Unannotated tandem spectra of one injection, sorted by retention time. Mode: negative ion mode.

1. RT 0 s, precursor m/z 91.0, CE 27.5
| m/z | rel. int. |
|---|---|
| 59.0 | 55 |
| 70.9 | 104 |
| 89.0 | 49 |
| 90.9 | 999 |

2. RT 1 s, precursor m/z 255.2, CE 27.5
| m/z | rel. int. |
|---|---|
| 167.3 | 53 |
| 210.9 | 90 |
| 236.1 | 185 |
| 237.0 | 999 |
| 238.0 | 173 |
| 245.9 | 47 |
| 255.3 | 334 |

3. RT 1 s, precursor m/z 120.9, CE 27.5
| m/z | rel. int. |
|---|---|
| 77.0 | 41 |
| 92.9 | 13 |
| 121.0 | 999 |

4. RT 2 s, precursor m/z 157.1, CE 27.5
| m/z | rel. int. |
|---|---|
| 81.0 | 8 |
| 94.9 | 11 |
| 101.0 | 6 |
| 111.2 | 11 |
| 112.1 | 12 |
| 113.0 | 63 |
| 114.0 | 14 |
| 137.8 | 11 |
| 139.0 | 41 |
| 148.0 | 6 |
| 157.0 | 999 |

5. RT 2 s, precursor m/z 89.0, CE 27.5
| m/z | rel. int. |
|---|---|
| 88.1 | 46 |
| 89.0 | 999 |

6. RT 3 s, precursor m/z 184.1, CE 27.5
| m/z | rel. int. |
|---|---|
| 88.9 | 391 |
| 97.1 | 148 |
| 98.0 | 71 |
| 101.0 | 124 |
| 109.1 | 102 |
| 112.7 | 45 |
| 121.2 | 115 |
| 124.0 | 95 |
| 125.0 | 266 |
| 133.2 | 66 |
| 137.0 | 195 |
| 139.0 | 999 |
| 139.9 | 245 |
| 141.0 | 517 |
| 153.3 | 246 |
| 155.2 | 104 |
| 164.9 | 991 |
| 166.0 | 168 |
| 166.9 | 240 |
| 168.0 | 50 |

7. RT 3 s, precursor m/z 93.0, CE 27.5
| m/z | rel. int. |
|---|---|
| 92.9 | 999 |

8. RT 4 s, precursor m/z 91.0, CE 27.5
| m/z | rel. int. |
|---|---|
| 58.9 | 78 |
| 70.9 | 106 |
| 89.0 | 40 |
| 90.9 | 999 |

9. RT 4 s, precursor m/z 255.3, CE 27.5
| m/z | rel. int. |
|---|---|
| 128.9 | 69 |
| 173.2 | 47 |
| 196.3 | 58 |
| 208.0 | 61 |
| 211.0 | 180 |
| 212.0 | 72 |
| 224.0 | 54 |
| 226.9 | 157 |
| 228.0 | 55 |
| 236.1 | 379 |
| 236.9 | 999 |
| 237.7 | 224 |
| 239.1 | 51 |
| 242.0 | 138 |
| 246.1 | 159 |
| 247.0 | 64 |
| 255.2 | 854 |

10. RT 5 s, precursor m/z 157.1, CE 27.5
| m/z | rel. int. |
|---|---|
| 95.0 | 6 |
| 97.1 | 10 |
| 111.1 | 9 |
| 111.9 | 6 |
| 113.0 | 80 |
| 114.1 | 12 |
| 124.9 | 5 |
| 126.1 | 5 |
| 129.0 | 6 |
| 138.0 | 13 |
| 139.1 | 54 |
| 140.1 | 6 |
| 157.0 | 999 |

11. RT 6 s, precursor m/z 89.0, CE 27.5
| m/z | rel. int. |
|---|---|
| 88.0 | 47 |
| 88.9 | 999 |

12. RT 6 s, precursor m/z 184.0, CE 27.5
| m/z | rel. int. |
|---|---|
| 57.1 | 125 |
| 69.0 | 80 |
| 83.0 | 102 |
| 89.0 | 870 |
| 92.0 | 131 |
| 92.8 | 85 |
| 97.2 | 137 |
| 109.1 | 316 |
| 112.9 | 77 |
| 123.3 | 59 |
| 125.2 | 170 |
| 138.0 | 49 |
| 139.0 | 822 |
| 140.2 | 299 |
| 141.1 | 348 |
| 155.1 | 74 |
| 165.0 | 999 |
| 166.1 | 118 |
| 166.8 | 145 |

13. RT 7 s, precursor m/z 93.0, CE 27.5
| m/z | rel. int. |
|---|---|
| 92.8 | 999 |

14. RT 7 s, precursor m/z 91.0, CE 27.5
| m/z | rel. int. |
|---|---|
| 58.9 | 46 |
| 71.0 | 79 |
| 89.1 | 58 |
| 90.9 | 999 |

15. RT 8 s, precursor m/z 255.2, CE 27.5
| m/z | rel. int. |
|---|---|
| 211.0 | 144 |
| 232.9 | 49 |
| 237.0 | 999 |
| 238.0 | 54 |
| 245.7 | 156 |
| 246.8 | 145 |
| 254.9 | 85 |
| 255.5 | 149 |

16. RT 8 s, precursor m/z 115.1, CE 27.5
| m/z | rel. int. |
|---|---|
| 58.9 | 11 |
| 97.1 | 10 |
| 115.0 | 999 |

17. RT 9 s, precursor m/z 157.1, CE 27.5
| m/z | rel. int. |
|---|---|
| 84.9 | 7 |
| 87.0 | 6 |
| 111.0 | 9 |
| 112.1 | 10 |
| 112.9 | 81 |
| 113.9 | 14 |
| 117.0 | 7 |
| 138.0 | 17 |
| 139.0 | 83 |
| 157.0 | 999 |

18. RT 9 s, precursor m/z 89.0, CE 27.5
| m/z | rel. int. |
|---|---|
| 88.1 | 59 |
| 88.9 | 999 |

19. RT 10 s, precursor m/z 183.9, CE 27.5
| m/z | rel. int. |
|---|---|
| 57.0 | 115 |
| 68.9 | 83 |
| 88.4 | 101 |
| 89.1 | 985 |
| 91.9 | 48 |
| 93.0 | 221 |
| 101.0 | 436 |
| 109.0 | 134 |
| 110.0 | 48 |
| 124.8 | 73 |
| 126.1 | 65 |
| 137.1 | 168 |
| 138.9 | 707 |
| 140.1 | 268 |
| 142.9 | 54 |
| 153.0 | 109 |
| 156.1 | 66 |
| 165.0 | 999 |
| 166.0 | 196 |
| 166.9 | 52 |
| 174.0 | 212 |

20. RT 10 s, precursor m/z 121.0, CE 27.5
| m/z | rel. int. |
|---|---|
| 74.1 | 6 |
| 76.9 | 45 |
| 92.9 | 12 |
| 120.9 | 999 |

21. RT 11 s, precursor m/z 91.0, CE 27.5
| m/z | rel. int. |
|---|---|
| 59.0 | 49 |
| 71.0 | 53 |
| 89.0 | 25 |
| 91.0 | 999 |

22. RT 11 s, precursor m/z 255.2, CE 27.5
| m/z | rel. int. |
|---|---|
| 208.9 | 63 |
| 211.0 | 94 |
| 235.8 | 85 |
| 236.9 | 999 |
| 238.0 | 102 |
| 239.4 | 58 |
| 246.5 | 156 |
| 255.2 | 251 |

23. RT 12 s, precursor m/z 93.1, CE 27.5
| m/z | rel. int. |
|---|---|
| 73.1 | 8 |
| 93.0 | 999 |

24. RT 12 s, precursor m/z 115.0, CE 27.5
| m/z | rel. int. |
|---|---|
| 70.9 | 9 |
| 87.0 | 5 |
| 96.9 | 21 |
| 114.9 | 999 |

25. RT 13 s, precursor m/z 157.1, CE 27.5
| m/z | rel. int. |
|---|---|
| 87.0 | 8 |
| 100.9 | 6 |
| 111.0 | 6 |
| 112.0 | 6 |
| 113.0 | 73 |
| 114.9 | 7 |
| 127.1 | 7 |
| 138.0 | 5 |
| 139.0 | 60 |
| 157.1 | 999 |

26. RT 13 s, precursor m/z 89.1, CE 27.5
| m/z | rel. int. |
|---|---|
| 59.1 | 6 |
| 70.9 | 5 |
| 88.8 | 999 |

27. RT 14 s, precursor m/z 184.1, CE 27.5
| m/z | rel. int. |
|---|---|
| 73.1 | 54 |
| 82.9 | 58 |
| 89.0 | 509 |
| 95.2 | 61 |
| 96.9 | 252 |
| 101.1 | 46 |
| 111.2 | 117 |
| 112.9 | 44 |
| 114.9 | 52 |
| 119.0 | 41 |
| 122.9 | 106 |
| 125.0 | 433 |
| 126.0 | 59 |
| 137.2 | 56 |
| 139.1 | 999 |
| 140.0 | 388 |
| 141.2 | 430 |
| 143.2 | 48 |
| 155.0 | 275 |
| 163.1 | 71 |
| 165.1 | 739 |
| 166.0 | 300 |
| 166.9 | 119 |

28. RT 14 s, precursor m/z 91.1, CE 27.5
| m/z | rel. int. |
|---|---|
| 58.9 | 53 |
| 71.1 | 54 |
| 89.0 | 22 |
| 90.9 | 999 |

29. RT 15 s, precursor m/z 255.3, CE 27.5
| m/z | rel. int. |
|---|---|
| 193.1 | 96 |
| 210.9 | 221 |
| 236.0 | 85 |
| 236.9 | 999 |
| 238.1 | 201 |
| 246.1 | 156 |
| 254.9 | 321 |

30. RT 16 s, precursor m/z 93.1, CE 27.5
| m/z | rel. int. |
|---|---|
| 92.3 | 35 |
| 93.0 | 999 |

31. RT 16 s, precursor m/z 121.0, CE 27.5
| m/z | rel. int. |
|---|---|
| 77.0 | 19 |
| 120.9 | 999 |

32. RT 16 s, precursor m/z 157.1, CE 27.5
| m/z | rel. int. |
|---|---|
| 71.1 | 11 |
| 98.9 | 6 |
| 111.1 | 22 |
| 112.0 | 20 |
| 113.0 | 58 |
| 124.9 | 10 |
| 127.1 | 12 |
| 128.0 | 15 |
| 139.0 | 52 |
| 139.9 | 9 |
| 157.0 | 999 |

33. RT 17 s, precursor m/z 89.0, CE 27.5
| m/z | rel. int. |
|---|---|
| 88.0 | 42 |
| 88.9 | 999 |

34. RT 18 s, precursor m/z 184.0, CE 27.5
| m/z | rel. int. |
|---|---|
| 57.1 | 49 |
| 61.0 | 51 |
| 69.0 | 109 |
| 87.0 | 54 |
| 88.9 | 528 |
| 96.7 | 58 |
| 101.1 | 131 |
| 109.0 | 300 |
| 125.1 | 102 |
| 126.2 | 61 |
| 127.1 | 49 |
| 139.0 | 999 |
| 140.1 | 255 |
| 141.1 | 51 |
| 150.9 | 89 |
| 155.1 | 56 |
| 155.9 | 75 |
| 164.9 | 857 |
| 166.1 | 87 |
| 167.1 | 47 |

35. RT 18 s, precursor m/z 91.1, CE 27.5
| m/z | rel. int. |
|---|---|
| 59.0 | 57 |
| 70.9 | 59 |
| 88.8 | 39 |
| 91.0 | 999 |

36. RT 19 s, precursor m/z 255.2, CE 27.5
| m/z | rel. int. |
|---|---|
| 210.0 | 86 |
| 211.0 | 55 |
| 235.9 | 92 |
| 236.9 | 999 |
| 255.1 | 276 |

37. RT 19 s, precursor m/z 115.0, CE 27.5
| m/z | rel. int. |
|---|---|
| 71.0 | 15 |
| 96.9 | 12 |
| 115.0 | 999 |

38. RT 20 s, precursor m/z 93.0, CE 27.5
| m/z | rel. int. |
|---|---|
| 93.0 | 999 |

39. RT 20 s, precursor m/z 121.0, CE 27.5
| m/z | rel. int. |
|---|---|
| 77.1 | 21 |
| 120.9 | 999 |

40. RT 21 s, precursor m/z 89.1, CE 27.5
| m/z | rel. int. |
|---|---|
| 71.1 | 5 |
| 88.9 | 999 |

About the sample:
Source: Rattus norvegicus
Acquired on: Thermo Q Exactive Orbitrap
Sample: method: negative mode, reversed phase C18-PFP; material: brain tissue; chromatography: Reversed phase; ACE Excel 2 C18-PFP (100 x 2.1mm, 2um)
Study: Cocaine administration and withdrawal
